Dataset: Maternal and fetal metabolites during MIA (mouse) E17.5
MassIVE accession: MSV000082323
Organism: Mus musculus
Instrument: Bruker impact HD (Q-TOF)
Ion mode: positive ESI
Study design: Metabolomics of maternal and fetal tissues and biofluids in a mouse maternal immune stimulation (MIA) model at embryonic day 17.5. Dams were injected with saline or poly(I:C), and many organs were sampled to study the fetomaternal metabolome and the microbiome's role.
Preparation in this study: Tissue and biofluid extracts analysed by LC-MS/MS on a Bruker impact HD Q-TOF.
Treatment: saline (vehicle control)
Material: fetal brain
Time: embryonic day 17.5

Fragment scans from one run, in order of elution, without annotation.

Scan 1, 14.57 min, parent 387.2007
80.9502 17
82.9436 8
101.0737 8
123.1180 10
192.9629 6
216.9268 28
250.9194 8
262.0796 8
270.9738 6
320.8175 9
339.2776 9
339.3568 9
341.1940 18
343.9240 9
363.8676 10
385.1989 8
385.2538 44
387.1986 100

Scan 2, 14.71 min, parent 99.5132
74.9368 6
78.9970 6
84.9475 3
87.0019 4
88.0050 79
89.0035 10
96.0041 3
97.0091 100
98.0092 15

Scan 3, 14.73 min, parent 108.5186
78.0026 8
82.0132 6
86.9604 5
87.0042 100
88.0042 12
90.0086 7
90.9492 12
96.0112 88
97.0129 19
98.0127 70
98.9506 12
99.0142 9
100.0154 10
101.0136 9
106.0147 19

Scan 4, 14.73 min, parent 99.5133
74.9372 5
78.0022 3
79.0008 6
79.0181 5
80.9420 3
86.9919 4
87.0060 11
88.0053 26
89.0029 8
90.0003 3
92.9463 4
93.8607 4
96.0114 8
97.0104 100
97.1025 4
98.0081 18

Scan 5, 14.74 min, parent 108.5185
74.9392 4
78.0018 10
86.0100 13
87.0051 100
88.0060 4
95.0145 15
96.0108 92
96.0736 4
97.0123 7
98.0142 29
99.0141 12
99.9506 5
104.0285 4
105.0156 35
105.9983 4
106.0161 4
106.9941 4
107.0181 11

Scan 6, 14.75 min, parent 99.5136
77.9995 3
78.9994 4
87.0053 47
88.0061 21
89.0037 6
90.9485 7
92.9520 4
96.0106 17
97.0106 100
97.0745 2
98.0081 17

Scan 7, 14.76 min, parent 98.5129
77.9975 8
79.0012 3
79.0193 2
86.0091 10
87.0048 73
88.0059 3
90.9492 7
91.9136 3
94.9415 2
95.0143 5
96.0096 100
97.0108 41

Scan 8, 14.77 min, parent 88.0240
77.5004 27
77.9994 100
86.0079 97
86.5059 44

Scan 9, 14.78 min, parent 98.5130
79.0187 4
86.0059 3
87.0042 79
87.0297 3
87.1199 4
88.0045 10
95.0131 3
96.0098 100
96.1323 3
96.9878 3
97.0107 16

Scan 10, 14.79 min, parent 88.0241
77.0025 20
77.9980 18
85.0059 20
86.0095 100

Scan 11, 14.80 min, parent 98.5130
77.9812 3
86.0066 4
87.0051 100
88.0068 3
88.9527 3
95.0119 12
96.0105 86
97.0107 4

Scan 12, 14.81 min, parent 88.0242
77.9978 36
81.9362 19
86.0055 100

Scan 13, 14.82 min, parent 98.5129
78.0000 5
86.0073 10
86.9845 2
87.0049 100
88.0049 3
88.0226 4
90.9478 7
96.0103 100
97.0073 2

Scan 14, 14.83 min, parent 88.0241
75.0444 12
76.0005 9
77.0039 28
77.9995 34
86.0072 100

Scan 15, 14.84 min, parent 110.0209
77.9996 5
86.0072 7
87.0049 100
88.0046 3
90.9502 2
95.0116 4
96.0102 83
97.0111 4
98.0147 15
99.0135 29
99.9504 3
105.0150 13
106.0147 3
107.0199 4
108.0195 4
110.0219 8

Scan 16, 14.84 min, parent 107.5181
77.9977 11
78.9901 12
86.0064 100
87.0038 33
88.1205 10
88.9535 9
89.8972 9
93.0237 11
95.0131 38
96.0106 63
97.9504 9
98.0156 19
98.0403 12
98.9542 6
99.0115 14
99.9487 6
102.8957 5

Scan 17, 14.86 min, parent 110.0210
78.0002 5
86.0071 7
87.0049 100
88.0065 2
95.0119 4
96.0103 75
98.0148 17
99.0139 35
99.9484 3
105.0155 9
107.0198 2
108.0196 4
110.0211 10

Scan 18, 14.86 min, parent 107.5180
77.9990 15
85.0710 10
86.0074 100
87.0030 29
90.8947 3
93.0202 19
95.0129 38
96.0125 24
97.9613 8
99.0184 12
102.0160 9
105.0330 12

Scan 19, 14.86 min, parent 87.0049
86.0073 86
86.0620 23
86.4966 38
87.0051 100
87.1866 10

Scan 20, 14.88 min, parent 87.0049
82.9799 20
87.0036 100

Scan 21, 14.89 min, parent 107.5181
74.9456 11
84.0174 10
86.0076 34
87.0036 54
88.9396 7
88.9526 8
89.9507 9
90.9473 10
93.0212 15
94.0128 26
95.0128 100
96.0102 20
98.0136 31
104.0173 12
105.0119 10
105.9684 5

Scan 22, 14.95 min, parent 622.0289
245.9428 11
246.9207 5
248.9238 8
248.9827 3
267.9455 8
269.9360 8
272.9402 4
287.9464 9
289.9483 9
290.9234 4
291.9374 3
309.9565 4
331.9516 6
411.9780 4
413.9813 8
477.9693 4
558.0132 4
622.0323 100

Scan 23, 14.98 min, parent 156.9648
78.9951 5
85.9453 7
90.9463 9
97.9707 5
107.9521 13
113.9441 6
113.9656 14
114.9712 100
116.9658 6
117.9364 14
128.9530 22
134.9614 5
135.9466 5
136.9498 12
145.9701 10
146.9621 18
151.9594 5
153.9543 9

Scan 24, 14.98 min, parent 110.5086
77.9987 8
78.9995 4
86.0084 9
87.0051 100
88.0061 8
90.9475 9
95.0117 7
96.0106 68
97.0114 13
98.0132 8
99.0157 6
99.9493 10
106.0171 8
107.0136 6
108.9587 3

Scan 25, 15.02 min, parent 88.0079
76.9341 41
88.0051 100

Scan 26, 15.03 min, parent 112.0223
77.8854 2
78.0011 3
87.0048 100
88.0059 26
88.0240 8
89.0026 4
90.9487 33
96.0109 68
97.0104 58
98.0106 10
99.0152 11
99.9505 11
105.0170 2
106.0157 35
107.0217 3
108.0130 4
108.9616 5
110.0227 3
